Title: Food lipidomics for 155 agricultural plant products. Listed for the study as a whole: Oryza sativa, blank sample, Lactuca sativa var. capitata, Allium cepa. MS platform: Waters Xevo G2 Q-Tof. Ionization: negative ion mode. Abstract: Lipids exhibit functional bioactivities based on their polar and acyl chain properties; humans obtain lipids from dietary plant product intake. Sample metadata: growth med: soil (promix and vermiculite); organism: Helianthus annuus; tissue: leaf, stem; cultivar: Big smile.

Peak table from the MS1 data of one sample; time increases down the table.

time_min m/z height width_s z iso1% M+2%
1.91 693.4519 2.2e2 3 - - -
1.91 985.5722 1.8e2 2 - - -
1.91 695.4635 5.4e2 1 - - -
1.91 983.5645 3.8e2 3 - - -
1.91 791.4249 1.8e2 3 - - -
1.92 210.9465 2.9e2 3 - - -
1.92 116.9253 1.6e2 3 - - -
1.92 671.4601 5.4e2 5 - - -
1.93 801.4575 2.1e2 3 - - -
1.94 1000.5701 1.7e2 3 - - -
1.94 721.4197 2.3e2 1 - - -
1.94 160.8388 1.6e2 3 - - -
1.96 453.2726 2.9e2 4 - - -
1.97 721.4125 4.8e2 2 - - -
1.97 695.4661 4.8e2 3 - - -
1.97 199.8057 2.3e2 3 - - -
1.98 322.7074 2.4e2 4 - - -
1.98 694.4541 2.4e2 2 - - -
1.98 174.9538 2.0e2 2 - - -
1.98 210.9485 1.9e2 3 - - -
1.98 197.8080 4.8e2 11 - - -
1.99 195.8058 2.7e2 2 - - -
1.99 257.8191 3.4e2 2 - - -
1.99 144.8807 2.7e2 3 - - -
2.00 261.8905 2.9e2 2 - - -
2.00 132.8705 1.6e2 1 - - -
2.00 158.9788 2.9e2 1 - - -
2.02 223.8390 2.0e2 2 - - -
2.02 387.2504 7.6e2 1 - - -
2.02 219.8478 6.9e2 2 - - -
2.02 322.7128 3.2e2 2 - - -
2.02 142.8789 1.7e2 4 - - -
2.03 221.8442 7.1e2 3 - - -
2.03 160.8405 2.6e2 2 - - -
2.03 148.0520 2.0e2 4 - - -
2.03 388.2541 1.6e2 2 - - -
2.04 703.3830 2.8e2 2 - - -
2.04 174.9570 1.9e2 2 - - -
2.04 714.4092 2.0e2 2 - - -
2.05 255.8244 4.1e2 4 - - -
2.06 180.8374 7.6e2 3 - - -
2.06 713.4044 5.9e2 4 - - -
2.06 562.1910 3.6e2 3 - - -
2.06 564.1862 2.5e2 2 - - -
2.06 667.4027 1.7e2 3 - - -
2.06 695.4620 4.1e2 2 - - -
2.06 199.8076 4.0e2 1 - - -
2.06 870.4654 2.1e2 2 - - -
2.07 500.3154 7.0e2 2 - - -
2.07 597.3049 5.1e2 3 - - -
2.07 221.8412 5.0e2 2 - - -
2.07 598.1735 2.1e2 2 - - -
2.07 195.8145 6.1e2 2 - - -
2.07 655.2119 4.0e2 2 - - -
2.07 255.8190 3.7e2 4 - - -
2.07 600.1638 2.3e2 2 - - -
2.07 322.7136 1.7e2 2 - - -
2.08 869.4631 4.1e2 2 - - -
2.08 916.4960 3.6e2 2 - - -
2.08 500.3255 4.5e2 1 - - -
2.08 527.2923 2.5e2 1 - - -
2.09 109.0357 3.8e2 2 - - -
2.09 158.9716 4.2e2 2 - - -
2.09 137.0104 2.2e2 2 - - -
2.09 669.4389 2.1e2 4 - - -
2.09 538.3262 1.9e2 2 - - -
2.10 693.4407 4.0e2 2 - - -
2.10 691.4363 2.8e2 2 - - -
2.10 197.8080 4.7e2 10 - - -
2.10 537.3298 4.6e2 4 - - -
2.10 195.8090 4.2e2 4 - - -
2.10 491.3239 2.5e2 2 - - -
2.10 106.0415 1.7e2 3 - - -
2.11 144.8818 2.6e2 4 - - -
2.11 672.4772 2.1e2 2 - - -
2.11 829.4615 2.0e2 2 - - -
2.11 136.0517 1.9e2 3 - - -
2.11 770.4477 1.6e2 3 - - -
2.12 180.8399 6.6e2 6 - - -
2.12 199.8062 2.6e2 1 - - -
2.12 221.8415 6.1e2 4 - - -
2.12 844.4749 2.4e2 1 - - -
2.13 174.9531 3.7e2 2 - - -
2.13 379.2861 4.4e2 4 - - -
2.13 884.5031 3.6e2 4 - - -
2.13 806.5193 1.9e2 3 - - -
2.14 868.5172 3.9e2 2 - - -
2.14 900.4993 2.4e2 3 - - -
2.14 865.4905 2.0e2 6 - - -
2.14 919.4718 1.8e2 3 - - -
2.14 857.4899 6.2e2 3 - - -
2.14 885.5054 4.7e2 2 - - -
2.15 851.5090 5.3e2 3 1 34 -
2.15 873.4664 5.3e2 2 - - -
2.15 868.5008 5.2e2 5 - - -
2.15 674.2524 4.7e2 3 - - -
2.15 693.4498 2.8e2 6 - - -
2.15 901.4943 2.3e2 2 - - -
2.16 803.4912 5.4e2 2 - - -
2.16 600.3453 4.4e2 5 1 21 43
